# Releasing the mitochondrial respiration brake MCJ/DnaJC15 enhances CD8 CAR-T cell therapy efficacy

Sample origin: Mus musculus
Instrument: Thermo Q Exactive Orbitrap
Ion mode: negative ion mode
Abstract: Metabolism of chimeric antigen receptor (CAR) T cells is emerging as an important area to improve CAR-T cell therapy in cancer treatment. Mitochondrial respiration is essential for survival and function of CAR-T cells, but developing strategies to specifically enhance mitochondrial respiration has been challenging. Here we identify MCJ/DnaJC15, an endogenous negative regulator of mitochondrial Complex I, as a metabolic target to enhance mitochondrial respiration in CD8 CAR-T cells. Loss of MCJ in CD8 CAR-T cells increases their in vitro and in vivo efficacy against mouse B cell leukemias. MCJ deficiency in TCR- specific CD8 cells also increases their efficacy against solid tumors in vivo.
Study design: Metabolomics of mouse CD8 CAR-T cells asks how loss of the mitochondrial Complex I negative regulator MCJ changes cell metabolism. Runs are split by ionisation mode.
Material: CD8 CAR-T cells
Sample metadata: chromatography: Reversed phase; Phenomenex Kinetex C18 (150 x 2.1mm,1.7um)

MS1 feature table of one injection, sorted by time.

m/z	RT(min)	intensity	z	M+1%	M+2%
232.975	0.92	1.1e5	-	-	-
78.959	0.92	5.5e5	-	-	-
150.983	0.93	3.5e5	-	-	-
178.978	0.93	2.5e5	-	-	-
173.046	0.93	1.2e5	-	-	-
164.999	0.93	4.4e5	1	4	-
127.001	0.93	4.0e5	-	-	-
179.014	0.93	3.4e5	1	5	4
78.919	0.93	3.0e5	-	-	-
194.947	0.93	2.2e5	-	-	-
202.987	0.93	2.0e5	-	-	-
228.960	0.93	2.0e5	-	-	-
222.956	0.93	1.7e5	-	-	-
192.993	0.93	1.4e5	-	-	-
217.003	0.93	1.2e5	-	-	-
207.009	0.93	1.0e5	-	-	-
184.944	0.93	9.2e4	-	-	-
178.966	0.93	6.7e4	-	-	-
221.958	0.94	5.8e5	1	6	-
71.014	0.94	3.8e5	-	-	-
236.971	0.94	3.3e5	-	-	-
103.040	0.94	3.0e5	-	-	-
200.002	0.94	1.8e5	-	-	-
346.056	0.94	1.6e5	-	-	-
176.970	0.94	1.6e5	-	-	-
176.950	0.94	1.4e5	-	-	-
130.965	0.94	1.1e5	-	-	-
187.010	0.94	9.7e4	-	-	-
116.035	0.94	6.8e4	-	-	-
174.955	0.94	3.3e5	-	-	-
207.087	0.94	1.1e5	-	-	-
176.936	0.95	2.7e5	-	-	-
131.035	0.95	2.2e5	-	-	-
378.134	0.95	7.8e4	-	-	-
198.895	0.96	1.4e5	-	-	-
155.903	0.96	1.2e5	-	-	-
199.893	0.96	2.5e5	-	-	-
121.030	0.96	2.0e5	1	9	-
212.910	0.96	1.8e5	-	-	-
216.981	0.97	8.7e4	-	-	-
297.870	0.97	7.5e4	-	-	-
267.880	0.97	6.1e4	-	-	-
154.905	0.97	1.3e5	-	-	-
176.936	0.97	3.8e5	-	-	-
213.908	0.97	1.8e5	-	-	-
83.050	0.97	6.5e4	-	-	-
127.040	0.98	1.6e5	-	-	-
214.906	0.98	7.1e4	-	-	-
203.056	0.98	1.4e5	-	-	-
115.040	0.99	6.0e5	1	6	-
177.968	0.99	5.8e5	-	-	-
176.936	0.99	3.9e5	-	-	-
198.918	0.99	1.2e5	-	-	-
194.947	0.99	5.0e5	-	-	-
189.077	0.99	6.8e4	-	-	-
141.017	1.00	2.8e5	-	-	-
187.061	1.00	1.4e5	1	9	-
267.074	1.00	6.3e4	-	-	-
118.059	1.00	6.5e4	-	-	-
218.103	1.01	4.5e5	1	11	-
333.092	1.01	7.1e4	-	-	-
227.104	1.01	6.9e4	-	-	-
78.919	1.01	2.7e5	-	-	-
232.065	1.02	2.1e5	1	9	-
238.892	1.02	1.2e5	-	-	-
157.051	1.02	6.3e4	-	-	-
78.919	1.02	3.0e5	-	-	-
251.114	1.02	9.4e4	-	-	-
216.928	1.03	2.6e5	-	-	-
141.017	1.03	3.4e5	-	-	-
196.895	1.04	2.7e5	-	-	-
168.067	1.04	6.2e4	-	-	-
148.953	1.05	1.5e5	-	-	-
83.025	1.05	4.4e5	-	-	-
314.905	1.05	1.2e5	-	-	-
336.887	1.05	7.6e4	-	-	-
176.936	1.06	3.2e5	-	-	-
158.082	1.06	5.9e4	-	-	-
328.045	1.06	3.2e5	1	12	-
164.957	1.06	3.3e5	-	-	-
196.895	1.06	2.6e5	-	-	-
201.077	1.06	1.0e5	-	-	-
126.965	1.07	4.2e5	-	-	-
78.919	1.07	2.7e5	-	-	-
219.563	1.07	8.9e4	2	25	-
174.947	1.07	1.2e5	-	-	-
245.103	1.07	6.6e4	-	-	-
68.014	1.08	2.3e5	-	-	-
83.025	1.09	4.7e5	-	-	-
121.030	1.09	2.4e5	1	9	-
203.092	1.09	7.6e4	-	-	-
159.066	1.09	3.2e5	1	9	-
78.919	1.09	2.7e5	-	-	-
196.895	1.10	2.2e5	-	-	-
85.030	1.10	1.0e5	-	-	-
96.960	1.10	2.8e5	-	-	-
219.087	1.10	3.4e5	1	9	-
75.009	1.10	1.9e5	-	-	-
129.056	1.11	4.0e5	1	6	-
74.025	1.11	1.4e5	-	-	-
